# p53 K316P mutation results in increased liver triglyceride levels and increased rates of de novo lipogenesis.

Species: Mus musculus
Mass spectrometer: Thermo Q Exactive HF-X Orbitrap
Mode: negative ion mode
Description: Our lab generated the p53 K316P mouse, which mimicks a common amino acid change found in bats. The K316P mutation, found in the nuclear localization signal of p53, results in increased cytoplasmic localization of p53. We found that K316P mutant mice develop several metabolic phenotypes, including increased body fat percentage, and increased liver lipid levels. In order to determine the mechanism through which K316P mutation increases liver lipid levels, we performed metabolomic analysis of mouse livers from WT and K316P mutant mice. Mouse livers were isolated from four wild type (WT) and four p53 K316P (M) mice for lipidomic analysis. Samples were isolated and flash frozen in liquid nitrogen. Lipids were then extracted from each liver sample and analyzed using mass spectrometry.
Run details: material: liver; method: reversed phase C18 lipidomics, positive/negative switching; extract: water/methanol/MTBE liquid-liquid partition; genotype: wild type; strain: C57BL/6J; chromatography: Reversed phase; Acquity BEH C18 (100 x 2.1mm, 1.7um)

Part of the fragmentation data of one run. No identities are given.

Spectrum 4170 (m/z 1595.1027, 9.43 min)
strong (>30%): 327.2329 303.2325 279.2330 255.2324 241.2173
medium (5-30%): 791.5395 790.5491 729.5333 728.5230 328.2374 306.2498 305.2471 304.2373 283.2430 280.2365 256.2356 218.8186 168.0424

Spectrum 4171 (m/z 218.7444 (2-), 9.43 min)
strong (>30%): 199.0000 198.9818 190.9915 178.9928 70.0258 61.0035
medium (5-30%): 59.0053

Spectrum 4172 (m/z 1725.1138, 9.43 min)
strong (>30%): 1139.9801 950.5415 790.5355 713.0552 327.2339 321.1631 255.2318 222.9051 211.8975 157.9597 136.5338 134.8489

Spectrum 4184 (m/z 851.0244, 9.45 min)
strong (>30%): 327.2325 255.2320 60.9936
medium (5-30%): 703.8992 636.1832 591.5947 590.9179 326.1871 283.2439

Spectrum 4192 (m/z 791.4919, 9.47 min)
strong (>30%): 327.2341 256.2365 255.2324
medium (5-30%): 458.9344 328.2364 284.2451 283.2430 168.0420 83.1176 78.9579 60.9949 59.0127

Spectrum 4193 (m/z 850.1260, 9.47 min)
strong (>30%): 327.2325 255.2326 60.9974
medium (5-30%): 766.6037 716.8676 668.8318 652.0305 644.4210

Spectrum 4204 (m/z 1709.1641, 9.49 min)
strong (>30%): 327.2337 281.2494
medium (5-30%): 1651.6931 817.5590 816.5555 506.3253 328.2369 302.2406 284.2463 283.2452 282.2535 281.2828 255.2314 229.1960 168.0432
weak (<5%): 865.7946 507.3327 172.1411

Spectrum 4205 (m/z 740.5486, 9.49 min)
strong (>30%): 288.2929 241.2175
medium (5-30%): 280.2361 279.2334 152.9950
weak (<5%): 740.5388 683.8795 281.2414 277.2184 78.9579 60.9960

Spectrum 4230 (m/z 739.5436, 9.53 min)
strong (>30%): 287.2851 280.2369 279.2335
medium (5-30%): 703.5441 691.1576 655.2369 477.0547 305.2473 288.2917 282.2522 281.2477 278.2220 277.2168 241.2175 221.1770 140.0097 78.9579 60.9983

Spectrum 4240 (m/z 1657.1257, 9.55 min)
strong (>30%): 327.2331 255.2328
medium (5-30%): 791.5442 790.5386 480.3126 328.2357 284.2466 283.2428 256.2359 224.0687 217.2888 168.0424
weak (<5%): 481.3103 229.1967

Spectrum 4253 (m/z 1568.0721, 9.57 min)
strong (>30%): 327.2332 255.2334
medium (5-30%): 762.5102 452.2790 283.2436 229.1961 196.0384 140.0111

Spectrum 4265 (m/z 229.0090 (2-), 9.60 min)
strong (>30%): 229.0094
weak (<5%): 230.0127

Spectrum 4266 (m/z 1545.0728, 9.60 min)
strong (>30%): 327.2334 255.2333
medium (5-30%): 763.5109 762.5145 452.2769 328.2365 284.2470 283.2435 256.2365 196.0375 140.0110
weak (<5%): 279.2324 229.1965

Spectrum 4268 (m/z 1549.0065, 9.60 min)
strong (>30%): 327.2332 255.2332
medium (5-30%): 763.5094 762.5062 452.2784 328.2359 284.2470 283.2434 256.2368 196.0379 140.0108
weak (<5%): 710.7382 434.2675 229.1970

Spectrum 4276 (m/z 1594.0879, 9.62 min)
strong (>30%): 327.2328 283.2429 255.2332
medium (5-30%): 762.5081 452.2762 281.2489 196.0375 140.0110
weak (<5%): 1060.1168 711.3027 711.1708 568.5421 331.7509 302.4695 222.7396 174.5020 130.1098 122.8445

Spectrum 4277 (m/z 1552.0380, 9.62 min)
strong (>30%): 327.2327 283.2436 281.2486 255.2331
medium (5-30%): 788.5229 762.5114 478.2939 452.2805 229.1957 196.0383 140.0108
weak (<5%): 1205.1560 869.8332 564.8509 528.2155 434.2717 143.1268 129.1144

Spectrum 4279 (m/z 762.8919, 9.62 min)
strong (>30%): 327.2333 255.2332
medium (5-30%): 712.0630 469.5598 283.2443 224.9408 175.1456 140.0114 124.9098 121.0206 61.0044

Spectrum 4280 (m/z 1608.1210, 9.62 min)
strong (>30%): 303.2328 255.2329
medium (5-30%): 766.5415 480.3081 259.2426
weak (<5%): 224.0692 168.0419

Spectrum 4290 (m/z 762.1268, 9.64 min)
strong (>30%): 327.2347 283.2454 255.2332
medium (5-30%): 712.5492 618.9246 456.9701 302.1840 196.0380 165.2051 96.9258 78.9581 61.0059 61.0029 55.9969

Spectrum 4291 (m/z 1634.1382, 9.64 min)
strong (>30%): 303.2333 255.2331
medium (5-30%): 792.5532 766.5378 329.2499 281.2488 259.2432 224.0696 168.0429
weak (<5%): 480.3108 327.2335 304.2361 302.1810 256.2374

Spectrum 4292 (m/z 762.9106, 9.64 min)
strong (>30%): 327.2347 255.2335
medium (5-30%): 573.8017 380.8019 302.2363 283.2436 272.3254 196.0377 168.8875 140.0112 124.9090 78.9579 66.0978 60.9958 59.0129

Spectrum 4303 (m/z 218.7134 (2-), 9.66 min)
strong (>30%): 210.7651 198.9818 138.6680 72.3958 61.0002 60.6500 59.7574

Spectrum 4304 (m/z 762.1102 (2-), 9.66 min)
strong (>30%): 327.2329 283.2440 255.2330
medium (5-30%): 452.2798 196.0372 140.0109
weak (<5%): 1277.1069 1145.2450 518.8154 448.7019 371.3212 302.2386 229.1945

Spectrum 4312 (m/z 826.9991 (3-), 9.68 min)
strong (>30%): 303.2328 255.2329
medium (5-30%): 767.5424 766.5385 480.3068 304.2373 259.2431
weak (<5%): 1947.3326 1801.2694 1723.7168

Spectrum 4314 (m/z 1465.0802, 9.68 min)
strong (>30%): 327.2331 283.2432 255.2329
medium (5-30%): 762.5099 452.2794 229.1964 218.8145 196.0378 140.0110
weak (<5%): 255.2026 218.8353

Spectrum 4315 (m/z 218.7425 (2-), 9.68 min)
strong (>30%): 221.9365 198.9812 166.6784 147.3976 127.6773 67.6201 61.0036

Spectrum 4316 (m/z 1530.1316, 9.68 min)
strong (>30%): 688.5484 687.5443 168.0423
medium (5-30%): 328.2373 327.2344 304.2363 303.2322 256.2370 255.2333
weak (<5%): 767.5517 766.5332 710.8959 169.0463

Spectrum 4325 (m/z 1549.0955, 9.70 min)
strong (>30%): 303.2332 256.2367 255.2331
medium (5-30%): 766.5364 480.3093 329.2385 328.2359 327.2325 304.2358 302.1873 284.2466 259.2442 257.2390 224.0692 168.0430
weak (<5%): 767.5353 285.2471 283.2417

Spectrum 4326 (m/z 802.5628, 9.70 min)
strong (>30%): 281.2488 253.2173
medium (5-30%): 711.2341 341.6692 302.2437 279.2323 255.2323 127.1658 61.0037
weak (<5%): 160.1879 131.8309 78.9581

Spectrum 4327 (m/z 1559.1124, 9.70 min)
strong (>30%): 303.2331 255.2330 253.2173
medium (5-30%): 767.5430 766.5379 717.5262 716.5235 539.4215 480.3097 304.2365 302.2421 281.2473 256.2367 255.2621 254.2207 224.0695 168.0424
weak (<5%): 699.7615
